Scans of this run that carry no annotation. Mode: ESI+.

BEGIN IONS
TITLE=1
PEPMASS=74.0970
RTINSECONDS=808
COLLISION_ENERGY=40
74.097 100
68.303 1
END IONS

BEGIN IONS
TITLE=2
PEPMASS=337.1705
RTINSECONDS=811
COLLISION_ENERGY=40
216.729 100
77.252 12
134.356 12
105.887 11
222.285 11
51.607 10
END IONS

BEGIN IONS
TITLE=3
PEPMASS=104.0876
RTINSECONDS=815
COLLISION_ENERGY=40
60.081 100
58.066 12
59.074 4
END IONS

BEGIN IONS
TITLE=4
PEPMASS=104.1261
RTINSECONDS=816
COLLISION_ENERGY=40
60.081 100
58.066 12
100.293 7
88.356 7
85.757 7
64.858 6
END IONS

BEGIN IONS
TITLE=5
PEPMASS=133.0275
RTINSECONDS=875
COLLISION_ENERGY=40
116.525 100
130.034 98
60.483 88
END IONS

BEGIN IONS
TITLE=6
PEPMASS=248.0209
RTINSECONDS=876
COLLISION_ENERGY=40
218.369 100
51.291 22
72.986 18
226.199 17
121.387 16
63.123 14
208.155 14
70.207 14
END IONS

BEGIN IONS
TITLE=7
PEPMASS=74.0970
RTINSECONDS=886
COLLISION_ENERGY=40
74.097 100
62.715 2
END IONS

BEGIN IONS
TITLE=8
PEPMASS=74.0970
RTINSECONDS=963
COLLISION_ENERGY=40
74.097 100
55.897 2
50.573 2
END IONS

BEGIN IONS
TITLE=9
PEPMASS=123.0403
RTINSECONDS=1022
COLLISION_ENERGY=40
100.025 100
118.035 98
80.050 21
END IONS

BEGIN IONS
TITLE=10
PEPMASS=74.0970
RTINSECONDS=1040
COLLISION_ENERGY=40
74.097 100
58.615 3
END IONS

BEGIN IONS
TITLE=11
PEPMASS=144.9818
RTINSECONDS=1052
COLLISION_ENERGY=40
121.967 100
62.930 76
133.841 23
89.812 22
121.419 21
94.274 21
88.277 21
85.332 19
END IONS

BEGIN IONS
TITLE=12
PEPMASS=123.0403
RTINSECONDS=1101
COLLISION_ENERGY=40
100.025 100
118.035 95
80.050 21
84.999 13
END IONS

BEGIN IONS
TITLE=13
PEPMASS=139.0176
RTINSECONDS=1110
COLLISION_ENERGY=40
56.965 100
115.404 80
121.039 76
78.269 75
50.379 69
100.572 65
124.545 62
88.854 61
124.690 60
69.398 58
END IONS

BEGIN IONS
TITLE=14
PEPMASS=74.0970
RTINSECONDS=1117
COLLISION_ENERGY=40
74.097 100
51.290 3
69.044 3
59.627 3
62.659 3
71.730 2
END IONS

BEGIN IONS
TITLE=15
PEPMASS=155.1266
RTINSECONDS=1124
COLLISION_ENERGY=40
90.095 100
137.104 36
60.057 13
155.127 9
93.940 9
108.105 8
END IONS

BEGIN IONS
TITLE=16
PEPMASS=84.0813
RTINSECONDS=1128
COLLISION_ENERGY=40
84.081 100
56.050 34
55.055 5
50.889 5
57.496 4
82.407 4
END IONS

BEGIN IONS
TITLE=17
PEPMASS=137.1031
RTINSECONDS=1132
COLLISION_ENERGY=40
90.095 100
137.103 24
78.371 7
51.290 7
END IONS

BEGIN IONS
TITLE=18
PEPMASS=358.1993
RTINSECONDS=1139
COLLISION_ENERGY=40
212.095 100
279.251 34
226.201 28
221.874 23
197.122 20
END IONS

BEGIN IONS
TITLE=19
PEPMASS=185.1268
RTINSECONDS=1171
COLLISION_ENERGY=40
75.076 100
185.127 97
64.051 51
122.085 37
END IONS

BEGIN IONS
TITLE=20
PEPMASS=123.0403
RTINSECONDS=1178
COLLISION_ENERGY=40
100.025 100
118.035 93
87.952 13
75.102 13
55.968 12
64.014 12
END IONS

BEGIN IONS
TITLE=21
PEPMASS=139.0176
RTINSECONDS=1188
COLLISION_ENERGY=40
121.040 100
56.966 91
108.131 69
93.863 62
78.098 61
END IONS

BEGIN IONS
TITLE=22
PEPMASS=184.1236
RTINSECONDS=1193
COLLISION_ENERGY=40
104.971 100
138.074 95
102.968 91
74.073 90
63.048 85
58.016 77
END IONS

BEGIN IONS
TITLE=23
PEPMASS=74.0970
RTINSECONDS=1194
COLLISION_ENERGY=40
74.097 100
56.124 3
51.291 3
68.207 2
END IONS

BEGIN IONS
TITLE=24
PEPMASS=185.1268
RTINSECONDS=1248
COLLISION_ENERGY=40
75.076 100
185.127 73
64.051 48
122.084 26
138.105 10
85.057 8
END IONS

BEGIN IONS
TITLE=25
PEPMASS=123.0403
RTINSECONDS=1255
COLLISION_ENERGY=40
100.025 100
118.035 99
121.025 13
END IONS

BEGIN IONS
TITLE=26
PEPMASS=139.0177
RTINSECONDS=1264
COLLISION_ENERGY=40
121.040 100
133.840 90
53.932 59
END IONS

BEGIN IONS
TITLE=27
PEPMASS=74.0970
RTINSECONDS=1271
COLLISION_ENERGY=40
74.097 100
55.486 2
66.333 2
68.435 2
END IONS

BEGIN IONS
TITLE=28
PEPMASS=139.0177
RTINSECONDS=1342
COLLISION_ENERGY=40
133.840 100
55.646 89
96.924 87
106.554 86
59.368 77
51.273 76
73.228 73
END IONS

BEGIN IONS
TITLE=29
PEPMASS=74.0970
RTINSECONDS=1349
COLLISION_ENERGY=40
74.097 100
62.657 2
62.941 2
END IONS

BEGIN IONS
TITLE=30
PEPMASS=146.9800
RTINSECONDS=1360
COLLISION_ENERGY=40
123.964 100
84.081 59
64.928 34
74.196 21
76.315 20
87.384 18
END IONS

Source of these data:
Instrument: Thermo Q Exactive Orbitrap
Preparation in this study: DMEM plus 10% FBS, with or without 0.2 mM hydrogen peroxide for 30 min, frozen, extracted with methanol plus amino acid internal standards, dried, reconstituted. ZIC-pHILIC column, Q Exactive Orbitrap.
Sample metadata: material: DMEM with 10% fetal bovine serum; run type: medium control; chromatography: HILIC; SeQuant ZIC-pHILIC 5um polymer, 150x2.1mm; group: DON
Project: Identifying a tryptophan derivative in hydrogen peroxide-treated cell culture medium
